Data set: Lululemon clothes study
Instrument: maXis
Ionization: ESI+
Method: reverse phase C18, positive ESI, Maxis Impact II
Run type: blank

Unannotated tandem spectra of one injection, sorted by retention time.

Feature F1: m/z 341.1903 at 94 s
[148.1134,16]; [163.0757,17]; [165.0168,13]; [179.0669,13]; [181.0497,12]; [181.0847,91]; [183.0990,100]; [183.1323,11]; [183.2347,21]; [190.0058,3]
[201.1108,15]; [249.0429,10]; [250.8848,17]; [253.9888,7]; [261.0352,19]; [279.1413,4]; [282.1104,8]; [323.2219,12]; [325.2013,10]

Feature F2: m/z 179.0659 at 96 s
[91.0532,79]; [99.0466,79]; [113.9601,71]; [125.1001,74]; [137.0509,65]; [141.9597,59]; [143.1033,100]; [159.9703,85]; [163.8039,44]

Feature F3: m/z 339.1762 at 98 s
[179.0667,16]; [181.0845,100]; [182.0881,23]; [182.1175,27]; [183.0957,46]; [184.0982,12]; [238.0754,17]; [275.0271,20]; [277.1482,20]; [279.1010,18]
[309.1534,27]; [315.1312,23]; [321.0840,21]; [337.1028,36]

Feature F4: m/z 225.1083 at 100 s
[97.0294,31]; [97.9673,25]; [161.0980,24]; [183.1079,40]; [206.9877,30]; [207.0536,19]; [207.0994,14]; [216.0878,12]; [219.0546,22]; [225.1108,100]

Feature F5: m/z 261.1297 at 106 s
[107.0833,10]; [140.0794,14]; [160.0557,8]; [165.0907,12]; [176.9464,10]; [179.0719,8]; [180.0887,9]; [191.1051,11]; [207.1366,10]; [209.1247,17]
[214.1045,13]; [215.0234,10]; [225.0368,10]; [225.1175,11]; [227.0759,10]; [227.0999,13]; [227.1239,9]; [229.1060,11]; [233.0688,8]; [235.0461,11]
[243.1196,8]; [261.1320,100]

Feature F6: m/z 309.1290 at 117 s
[101.1245,11]; [115.0639,10]; [167.0980,5]; [175.0365,13]; [181.1301,11]; [193.1398,7]; [213.1094,5]; [218.1038,8]; [221.0844,13]; [243.0878,12]
[254.0428,10]; [257.0512,11]; [262.0981,9]; [262.1432,12]; [270.0370,9]; [276.0490,11]; [283.0176,7]; [290.1579,8]; [291.1629,8]; [306.2195,5]
[309.1283,100]

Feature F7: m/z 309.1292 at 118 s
[95.0855,24]; [116.0594,22]; [118.0956,15]; [137.0929,20]; [170.0585,20]; [176.9995,14]; [204.0928,20]; [221.0784,14]; [221.1199,9]; [223.0874,11]
[268.0410,15]; [277.0523,10]; [277.0954,25]; [291.2036,20]; [301.1699,23]; [307.2029,22]; [309.1304,100]

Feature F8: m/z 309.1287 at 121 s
[97.0313,12]; [110.0714,15]; [153.0175,7]; [183.0971,6]; [207.9630,8]; [209.0615,11]; [211.1051,10]; [220.0520,5]; [237.1300,6]; [273.9747,15]
[286.9372,7]; [309.1299,100]

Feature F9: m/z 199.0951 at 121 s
[95.0485,15]; [113.0561,20]; [121.0621,43]; [123.0791,37]; [127.0768,19]; [137.0485,30]; [137.0904,33]; [139.1195,27]; [141.0901,33]; [141.1137,31]
[149.0576,19]; [153.1086,22]; [154.0934,22]; [155.0714,30]; [166.0595,24]; [167.0438,27]; [181.0840,79]; [182.0891,37]; [182.1202,25]; [183.0675,22]
[183.1018,32]; [199.0935,100]

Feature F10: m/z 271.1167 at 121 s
[137.0648,9]; [167.0953,9]; [176.0839,7]; [184.0766,9]; [196.0286,7]; [198.0553,7]; [211.0675,12]; [212.0709,10]; [212.0958,8]; [226.0995,9]
[228.1102,11]; [231.0394,10]; [233.0780,9]; [235.1134,9]; [237.1116,9]; [249.0521,10]; [253.1419,13]; [254.0901,8]; [254.1473,8]; [255.0720,11]
[269.0362,7]; [271.1200,100]

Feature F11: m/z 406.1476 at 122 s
[104.0686,28]; [115.0766,10]; [139.0463,11]; [151.0375,25]; [152.0459,12]; [154.0538,11]; [157.0617,11]; [175.0337,13]; [208.0606,11]; [209.0759,11]
[211.1080,12]; [232.0758,12]; [233.0750,15]; [245.2077,11]; [303.0319,12]; [303.0845,100]; [304.0952,22]; [305.0934,17]; [324.6517,12]; [336.0129,13]
[342.9957,12]; [406.1499,23]

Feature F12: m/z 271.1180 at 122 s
[115.1108,9]; [127.0768,9]; [130.0892,11]; [135.0809,14]; [139.0378,8]; [160.0860,10]; [165.0524,10]; [169.0613,13]; [183.0540,9]; [186.0869,6]
[207.0106,12]; [209.0760,8]; [211.0848,9]; [212.0436,9]; [212.0697,10]; [219.1418,9]; [226.1047,9]; [226.1508,11]; [228.1103,8]; [239.0136,8]
[253.2021,9]; [271.1191,100]

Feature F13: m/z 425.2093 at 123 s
[123.0504,22]; [139.0434,19]; [140.0206,18]; [159.0722,23]; [162.0650,21]; [163.0730,18]; [183.0998,26]; [190.0770,25]; [191.0667,23]; [201.1276,23]
[207.0694,21]; [223.0488,35]; [223.0937,58]; [225.0746,27]; [225.1093,59]; [239.1214,18]; [249.0804,20]; [256.1258,21]; [269.1342,21]; [283.1581,21]
[291.0851,100]; [292.0915,46]

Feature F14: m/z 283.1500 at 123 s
[125.0623,12]; [127.1533,10]; [148.1280,7]; [149.0554,9]; [177.0977,9]; [185.1240,8]; [194.0792,7]; [194.0986,11]; [196.9976,9]; [197.0871,7]
[223.0907,20]; [226.1350,8]; [229.1366,11]; [231.1577,11]; [236.0490,10]; [252.0534,8]; [265.1448,15]; [266.1438,7]; [267.1454,15]; [267.2235,7]
[269.1150,8]; [283.1527,100]

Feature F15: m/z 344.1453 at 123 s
[112.0379,27]; [123.0439,27]; [123.0815,23]; [163.0359,44]; [165.0540,46]; [167.0337,25]; [181.0479,100]; [182.0479,22]; [184.9398,25]; [211.0753,73]
[215.0618,26]; [224.0793,22]; [227.0313,21]; [235.0343,26]; [235.0923,23]; [240.1513,25]; [244.0432,25]; [270.1025,30]; [274.1036,33]; [305.1889,22]
[317.0897,21]; [334.1724,23]

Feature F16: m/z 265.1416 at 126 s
[75.0537,22]; [93.0650,22]; [97.1019,24]; [123.0835,32]; [135.0809,20]; [159.1182,27]; [161.0968,29]; [175.0784,47]; [176.0310,22]; [181.0923,21]
[183.1051,22]; [187.0442,27]; [188.0856,23]; [203.1150,21]; [203.1434,21]; [211.0703,27]; [211.1281,33]; [219.1459,25]; [247.0916,28]; [247.1333,23]
[248.1477,29]; [265.1401,100]

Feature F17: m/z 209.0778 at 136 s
[95.0485,16]; [99.0416,24]; [107.0490,16]; [121.0637,18]; [121.1009,19]; [131.0791,15]; [133.1092,23]; [141.0569,23]; [153.0889,17]; [163.0374,16]
[163.1086,24]; [164.0689,12]; [166.0620,19]; [169.0341,16]; [179.0294,25]; [179.0613,22]; [181.0897,22]; [191.1245,21]; [193.0565,18]; [194.0572,22]
[207.0736,24]; [209.0782,100]

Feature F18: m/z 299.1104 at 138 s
[128.9875,47]; [154.0598,50]; [156.0276,45]; [177.0600,45]; [183.0997,53]; [185.0823,100]; [194.0372,53]; [195.0344,47]; [200.0613,47]; [209.0786,74]
[219.1046,55]; [245.1109,74]; [259.0598,53]; [260.9995,51]; [263.0949,59]; [263.1272,59]; [268.0674,85]; [268.1711,56]; [271.0880,61]; [277.0797,62]
[281.0907,47]; [282.0765,47]

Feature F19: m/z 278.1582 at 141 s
[99.0663,23]; [113.0604,22]; [126.0619,21]; [132.9967,19]; [159.1199,26]; [164.0613,62]; [173.0974,33]; [174.0787,23]; [178.0715,20]; [182.1042,16]
[183.0972,17]; [201.1502,26]; [215.0527,25]; [241.1118,18]; [243.1260,21]; [258.1185,31]; [259.0792,17]; [260.1498,18]; [261.1573,17]; [267.0962,18]
[276.1579,20]; [278.1582,100]

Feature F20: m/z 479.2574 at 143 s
[133.0497,15]; [139.0421,16]; [177.0566,12]; [185.0779,22]; [202.1062,10]; [209.0773,10]; [234.1101,11]; [241.1398,16]; [251.1251,100]; [252.1279,16]
[253.1516,12]; [259.1532,13]; [265.0997,12]; [279.1335,10]; [281.1467,12]; [291.0859,11]; [295.0394,12]; [321.0167,9]; [328.0518,11]; [357.0980,11]
[440.4574,15]; [477.1648,12]

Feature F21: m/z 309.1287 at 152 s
[85.0279,21]; [102.0839,21]; [105.0754,28]; [113.0942,19]; [165.0893,22]; [173.0973,21]; [181.0468,18]; [182.0477,21]; [183.0809,29]; [200.0953,24]
[223.0934,24]; [225.0937,21]; [227.0340,18]; [231.0575,21]; [233.1084,18]; [239.1152,22]; [247.1356,29]; [289.1510,30]; [290.1577,20]; [298.0811,20]
[307.1120,21]; [309.1314,100]

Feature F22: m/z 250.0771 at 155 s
[97.0312,27]; [99.0484,31]; [107.0478,44]; [117.0417,32]; [128.0258,48]; [128.9862,29]; [145.0967,24]; [146.0338,31]; [158.9816,22]; [165.0907,36]
[189.0897,32]; [190.0878,32]; [193.0650,40]; [201.0092,28]; [201.0427,22]; [209.0066,31]; [217.1398,23]; [219.0190,28]; [222.0444,35]; [232.2121,28]
[237.0280,22]; [250.0765,100]

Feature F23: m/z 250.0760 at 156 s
[98.0343,52]; [123.0636,58]; [135.0762,70]; [153.0715,58]; [158.0490,60]; [163.0500,90]; [173.0553,55]; [176.0283,97]; [181.1244,65]; [183.0034,73]
[185.1019,52]; [194.0428,82]; [201.0089,65]; [205.1180,73]; [208.1007,67]; [217.1134,100]; [219.0220,67]; [221.0574,73]; [231.1058,70]; [231.1724,58]
[233.1113,55]; [250.0781,82]

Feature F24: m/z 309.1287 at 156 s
[133.0334,9]; [143.0602,11]; [151.0750,9]; [153.0863,8]; [159.1299,9]; [163.1034,8]; [185.0829,13]; [189.0925,9]; [217.9770,11]; [231.1240,9]
[233.0748,10]; [233.1295,8]; [247.1354,11]; [264.1586,8]; [266.0815,8]; [274.1921,9]; [275.1657,10]; [275.1988,10]; [287.0922,11]; [307.1260,12]
[307.2025,10]; [309.1283,100]

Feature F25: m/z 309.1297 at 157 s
[98.0363,13]; [107.0833,10]; [113.0561,14]; [167.1030,15]; [177.0021,12]; [181.0495,12]; [183.0648,14]; [193.1562,10]; [211.1369,11]; [219.1194,14]
[223.0933,14]; [227.1570,10]; [255.1292,10]; [270.9930,14]; [291.1359,12]; [293.0925,13]; [293.1277,14]; [293.1777,12]; [293.2152,21]; [302.0481,16]
[303.6840,11]; [309.1280,100]

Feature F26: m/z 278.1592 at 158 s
[97.0647,25]; [109.0999,20]; [114.0684,27]; [116.0807,21]; [121.0659,27]; [143.1079,32]; [157.0866,31]; [186.1059,24]; [188.0589,27]; [189.1172,24]
[192.1418,20]; [195.0373,22]; [217.0813,25]; [224.1356,21]; [225.0877,25]; [236.8847,22]; [249.0113,23]; [259.1593,22]; [260.1027,24]; [261.1146,27]
[261.1709,21]; [278.1611,100]

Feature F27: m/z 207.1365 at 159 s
[95.0870,24]; [99.0822,25]; [105.0672,27]; [109.0542,30]; [109.1020,27]; [120.0796,21]; [123.0830,30]; [124.0819,33]; [135.1203,29]; [147.1227,32]
[149.0478,28]; [149.0916,38]; [161.0968,28]; [162.1385,18]; [165.1241,27]; [165.1496,22]; [189.0570,27]; [189.0922,27]; [191.1465,19]; [194.9566,19]
[197.1007,33]; [207.1376,100]

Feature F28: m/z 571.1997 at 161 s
[167.0667,15]; [181.0499,100]; [181.0875,9]; [182.0516,16]; [199.0612,15]; [200.0744,10]; [205.0868,8]; [211.0732,7]; [253.1072,8]; [267.1606,9]
[283.0807,9]; [285.1823,8]; [295.0994,8]; [319.1166,16]; [325.0922,18]; [325.1237,18]; [326.1686,10]; [327.1728,9]; [341.1233,8]; [343.1004,27]
[344.1019,8]; [344.1289,10]

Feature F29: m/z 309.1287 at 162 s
[85.0261,16]; [91.0550,16]; [110.0725,25]; [123.0791,16]; [150.0659,23]; [152.0533,28]; [209.1133,16]; [210.1484,18]; [213.1644,20]; [221.1197,28]
[224.0939,19]; [226.0928,19]; [231.1332,16]; [234.1555,16]; [252.1068,20]; [263.1079,16]; [264.1038,20]; [266.1077,16]; [279.1177,19]; [307.1139,17]
[307.1476,18]; [309.1307,100]

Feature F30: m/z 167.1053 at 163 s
[97.0999,19]; [105.0692,31]; [107.0833,20]; [108.0871,30]; [109.0583,21]; [109.0999,43]; [123.0812,19]; [123.1144,22]; [125.0532,28]; [140.9505,12]
[149.0959,43]; [151.0358,14]; [151.1142,47]; [167.1040,100]
